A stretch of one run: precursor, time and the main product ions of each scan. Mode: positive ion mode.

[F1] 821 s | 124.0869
124.0863=100|124.0398=2|123.9652=12|123.0898=13|123.0562=2

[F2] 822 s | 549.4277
549.4246=82|547.3759=11|546.4979=7|494.3665=11|493.3649=35|331.2562=52|330.2531=100|329.2454=79|260.1724=9|242.1651=34

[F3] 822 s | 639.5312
639.5288=100|637.5173=38|637.4268=4|637.1934=4|636.5249=4|605.4479=9|603.4155=5|403.2336=4|330.2469=9|247.8261=5

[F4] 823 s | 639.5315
639.5292=100|637.5173=50|637.4460=5|636.5698=5|636.5094=10|635.5117=5|545.4886=6|360.6834=7|330.2516=15|209.2302=4

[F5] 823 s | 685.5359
685.5375=100|683.5297=8|683.4622=3|682.5378=3|585.4522=3|485.4237=3|445.3652=3|297.1165=3|263.1631=3|223.1255=3

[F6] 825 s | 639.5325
639.5295=100|637.5197=22|621.4334=3|330.2537=7|255.1586=3|245.2250=3|233.1679=3|213.1689=2|133.0975=5|124.0507=3

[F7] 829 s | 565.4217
565.4231=50|547.5236=21|546.5234=40|546.4752=9|283.2775=15|282.2816=24|265.2715=8|264.2669=100|258.1570=8|252.2675=8

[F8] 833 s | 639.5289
639.5298=100|637.5149=38|637.4361=3|636.5228=5|366.6539=2|331.2613=3|331.2229=2|330.2532=9|267.1740=4|215.1568=2

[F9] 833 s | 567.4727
567.4698=100|565.4233=47|548.5294=19|547.5308=11|546.5220=81|528.5082=11|282.2790=20|265.2724=23|264.2705=72|258.1581=23

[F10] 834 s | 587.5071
587.5082=100|585.4824=8|584.4832=7|571.9510=5|571.5045=10|569.4810=6|475.3759=5|445.4044=6|345.3136=5|189.1503=6

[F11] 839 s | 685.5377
685.5361=100|683.5208=11|683.4518=5|682.5490=4|666.4596=3|613.5302=3|545.4088=3|425.4126=3|376.2472=2|335.2932=2

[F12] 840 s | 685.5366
685.5390=100|683.5369=8|683.4889=4|682.5535=4|682.4757=4|668.0239=3|631.4622=4|447.3788=3|381.2933=3|263.1646=4

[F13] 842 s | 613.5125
613.5165=100|611.9140=6|611.6277=4|611.5011=45|610.4819=29|584.5095=5|571.4871=6|474.3239=7|375.4055=4|163.1161=4

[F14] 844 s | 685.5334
685.5353=100|683.5554=7|683.5294=7|683.4844=10|682.5607=6|682.4919=6|667.7937=6|447.3826=6|263.1634=4|101.0712=5

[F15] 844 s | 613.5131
613.5165=73|611.9075=6|611.4976=100|610.4871=43|498.7575=6|297.2991=8|263.1662=7|251.1996=6|186.1239=6|79.0533=9

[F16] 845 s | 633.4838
633.4818=100|631.5250=24|631.4692=47|630.5129=10|617.5452=4|525.3591=5|309.2800=4|307.7023=4|297.2979=4|117.0003=4

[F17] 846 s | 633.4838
633.4828=100|631.5259=21|631.4695=38|631.4000=4|630.5090=11|616.5412=3|609.2235=4|409.7741=3|309.2727=4|137.0954=4

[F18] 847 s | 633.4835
633.4790=100|631.5212=24|631.4695=51|630.5130=19|630.1022=3|562.5143=5|516.8470=5|330.2497=6|324.2040=9|223.1291=4

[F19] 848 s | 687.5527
687.5517=100|685.6523=3|685.5417=56|685.4349=5|684.5507=9|684.5125=4|667.7922=8|308.9988=3|263.1664=4|101.0719=5

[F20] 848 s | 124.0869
124.0867=100|124.0390=5|123.0912=25|123.0503=3|122.9625=2

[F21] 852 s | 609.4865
609.4796=91|607.8971=29|607.6279=12|607.4662=100|555.4304=11|336.9728=11|307.7213=19|280.1920=10|133.1000=7|87.0443=8

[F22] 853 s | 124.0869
124.0860=100|124.0409=8|123.9657=10|123.0913=12|123.0563=2|123.0376=3

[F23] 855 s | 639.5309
639.5301=100|637.7031=2|637.5181=11|637.4353=7|637.1817=5|636.9324=5|636.4951=4|623.3467=1|622.4147=2|330.2569=5

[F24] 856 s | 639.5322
639.5319=100|637.9465=3|637.5121=14|637.4426=5|637.2020=3|636.9272=4|636.5213=2|636.4977=2|528.4761=1|330.2499=1

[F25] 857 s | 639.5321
639.5324=100|637.9363=3|637.6850=3|637.5187=9|637.4378=5|637.1819=5|636.9180=1|636.5226=2|636.4922=4|546.0288=1

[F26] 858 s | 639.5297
639.5304=100|637.6869=2|637.5143=9|637.4453=4|637.1838=3|636.9318=4|636.5032=4|571.5074=1|330.2479=2|199.1779=1

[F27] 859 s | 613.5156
613.5139=100|611.5574=4|611.4999=46|611.3840=3|610.5278=3|610.4876=7|513.4348=5|355.0724=3|263.1575=3|205.2026=3

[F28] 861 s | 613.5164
613.5136=100|611.4996=48|610.4818=4|610.4440=3|559.5153=3|473.3975=4|355.0683=3|314.2911=3|239.0851=3|223.1291=4

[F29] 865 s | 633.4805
633.4805=100|631.5278=12|631.4519=7|565.4493=2|511.9929=2|326.2127=3|324.2005=7|267.1389=4|241.1212=3|227.1056=4

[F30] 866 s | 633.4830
633.4816=100|631.5220=7|631.3868=2|584.7539=2|573.5229=2|565.4523=2|324.2026=5|267.1352=5|228.1115=2|227.1005=3

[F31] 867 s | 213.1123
213.1401=30|213.1138=100|213.0778=6|212.1143=15

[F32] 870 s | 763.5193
633.4880=4|102.0743=10|101.0708=100

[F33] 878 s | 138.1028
138.1027=100|95.0606=3

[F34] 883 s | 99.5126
97.0088=100|96.0024=7|92.0053=7|89.0021=12|88.0062=64|87.9553=5|87.0058=23

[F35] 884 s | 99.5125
98.0068=27|97.0095=100|96.0096=4|92.9792=5|92.9527=4|89.0009=15|88.0056=22|78.9963=6|74.9381=5

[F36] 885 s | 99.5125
98.0114=8|97.0095=100|96.0110=6|90.9376=5|89.0033=10|88.0039=72|87.0047=16|83.9973=6|78.0001=4

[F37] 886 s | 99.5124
98.0039=19|97.0097=100|96.0100=14|93.0030=5|92.9496=4|90.9510=7|89.0005=5|88.0006=14|87.0057=20|78.9996=14

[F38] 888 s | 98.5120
97.0093=49|96.0089=100|95.0113=25|89.0044=5|88.0051=19|87.0050=88|86.0066=10|78.9990=6|77.9983=9|75.8737=8

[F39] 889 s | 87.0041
87.0043=47|86.1022=10|86.0515=11|86.0070=100

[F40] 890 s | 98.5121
97.0100=23|96.0096=100|95.0124=7|90.9481=8|88.0039=6|87.0046=92|86.0070=4

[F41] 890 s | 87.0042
87.0048=100|78.0001=56

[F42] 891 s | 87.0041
87.0027=100|84.5032=48

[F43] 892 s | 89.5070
87.0043=100|86.0061=10|77.9989=10

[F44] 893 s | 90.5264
88.0045=4|87.0042=100|77.9988=6

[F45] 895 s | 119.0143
112.9556=35|111.9654=75|110.9753=42|102.0909=37|97.0180=100|95.9526=31|90.9461=63|89.9653=32|78.9299=39|76.9319=38

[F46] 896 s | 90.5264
87.0040=100|77.9992=6

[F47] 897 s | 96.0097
96.0094=85|90.9453=8|87.0046=100|86.0063=21|85.0060=4|78.0002=16

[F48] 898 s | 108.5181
100.9436=4|99.9488=17|99.0134=5|96.0097=50|90.9474=7|87.0040=100|86.0069=13|77.9980=6

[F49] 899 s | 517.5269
517.5202=100|515.4876=34|515.2399=66|514.9869=48|473.2529=32|226.8899=23|195.0903=29|160.0399=26|110.0717=34|86.0953=23

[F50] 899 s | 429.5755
427.8215=57|420.7994=69|417.1073=100|402.8162=63|397.3534=61|377.3881=58|294.1237=70|260.2000=75|254.1551=75|160.0432=70

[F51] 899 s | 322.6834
311.1793=37|310.8314=100|295.1346=41|277.1418=47|248.8779=47|217.0695=36|183.1502=57|154.0992=39|110.0720=39|101.0724=43

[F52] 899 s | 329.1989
305.8993=95|287.8833=22|282.8853=98|281.8873=16|264.8704=74|262.8785=20|226.8942=100|208.8833=50|190.8759=42|129.1045=15

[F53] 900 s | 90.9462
90.9481=25|87.0053=100|77.9989=13

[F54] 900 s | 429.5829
400.2269=47|394.0608=50|344.7076=45|336.6577=56|308.6828=45|248.1267=53|192.0172=46|160.0558=65|130.0881=100|84.9633=61

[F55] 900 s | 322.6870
318.1832=100|311.1828=70|310.8370=84|299.1778=62|175.1378=65|163.1087=69|161.0924=64|130.0857=87|110.0691=76|84.0809=70

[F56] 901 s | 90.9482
90.9471=17|87.0042=100

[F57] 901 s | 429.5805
422.7310=75|404.8212=80|400.1470=67|396.0292=80|334.6659=86|305.1659=65|277.1379=78|159.0908=100|86.1005=71|84.0825=90

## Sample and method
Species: Mus musculus
MS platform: maXis
Study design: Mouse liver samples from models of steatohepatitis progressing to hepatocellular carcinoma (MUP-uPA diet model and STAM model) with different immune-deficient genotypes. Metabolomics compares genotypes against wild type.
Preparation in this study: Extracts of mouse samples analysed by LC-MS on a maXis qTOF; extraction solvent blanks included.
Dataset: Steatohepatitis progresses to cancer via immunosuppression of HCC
